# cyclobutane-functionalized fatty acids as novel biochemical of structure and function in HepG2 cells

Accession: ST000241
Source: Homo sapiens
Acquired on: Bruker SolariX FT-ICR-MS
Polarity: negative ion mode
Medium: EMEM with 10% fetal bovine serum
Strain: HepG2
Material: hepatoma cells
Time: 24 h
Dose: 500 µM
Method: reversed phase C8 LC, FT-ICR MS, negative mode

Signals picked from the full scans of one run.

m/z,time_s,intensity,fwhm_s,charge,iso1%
1399.902,2743,3.3e5,109,-,-
1400.906,2759,2.8e5,95,-,-
750.568,2759,2.1e5,13,-,-
1401.909,2769,1.5e5,85,-,-
898.554,2770,2.2e5,19,-,-
827.084,2775,1.6e5,39,-,-
857.653,2778,1.9e5,54,-,-
854.569,2810,1.9e5,137,-,-
898.554,2832,1.4e5,7,-,-
1426.917,2855,1.4e5,15,-,-
878.568,2866,1.5e5,7,-,-
1400.908,2904,1.7e5,17,-,-
898.554,2927,1.8e5,33,-,-
847.559,2928,1.4e5,50,-,-
857.652,2938,1.7e5,37,-,-
671.068,2940,1.7e5,33,-,-
830.550,2947,1.4e5,30,-,-
1453.944,2960,1.5e5,26,-,-
858.656,2971,1.7e5,31,-,-
878.568,2971,1.4e5,31,-,-
1428.928,2983,1.5e5,11,-,-
1453.943,2984,1.6e5,10,-,-
981.099,3038,1.5e5,30,-,-
832.591,3052,1.6e5,5,-,-
1427.929,3061,2.7e5,25,-,-
1453.943,3065,1.7e5,23,-,-
1428.932,3069,2.1e5,35,-,-
844.510,3071,1.7e5,19,-,-
830.592,3072,2.1e5,49,1,56
777.530,3074,5.1e5,33,-,-
858.601,3074,2.8e5,43,-,-
878.568,3074,2.6e5,40,-,-
804.544,3074,1.4e5,21,-,-
831.553,3074,1.4e5,6,-,-
966.538,3075,1.7e5,32,1,68
831.574,3076,1.4e6,45,-,-
856.585,3076,7.1e5,43,-,-
898.555,3077,3.1e5,29,1,58
896.538,3077,1.8e5,38,-,-
830.571,3079,2.7e6,44,-,-
857.588,3079,4.0e5,46,-,-
276.875,3079,1.6e5,37,3,55
828.555,3079,1.3e6,45,1,49
776.526,3079,1.1e6,48,-,-
870.524,3079,2.3e5,10,-,-
802.541,3080,9.9e5,45,1,53
804.559,3080,1.4e5,8,-,-
750.512,3081,2.9e5,21,-,-
855.572,3082,3.0e5,28,-,-
882.599,3082,1.8e5,40,-,-
832.574,3083,3.5e5,32,-,-
879.571,3085,1.7e5,44,-,-
859.604,3086,1.7e5,45,-,-
747.549,3087,1.8e5,40,-,-
854.569,3087,4.2e5,43,-,-
857.653,3088,3.4e5,42,-,-
671.068,3089,2.1e5,13,-,-
750.568,3092,4.0e5,37,-,-
858.656,3093,2.0e5,45,-,-
806.572,3094,1.0e6,47,1,51
749.564,3095,8.2e5,42,-,-
833.591,3096,2.4e5,39,-,-
826.088,3096,4.1e5,71,-,-
808.578,3098,2.2e5,23,-,-
194.927,3114,1.6e5,16,-,-
981.099,3125,1.7e5,58,-,-
981.100,3143,1.6e5,13,-,-
981.098,3302,1.7e5,11,-,-
981.099,3500,1.6e5,16,-,-
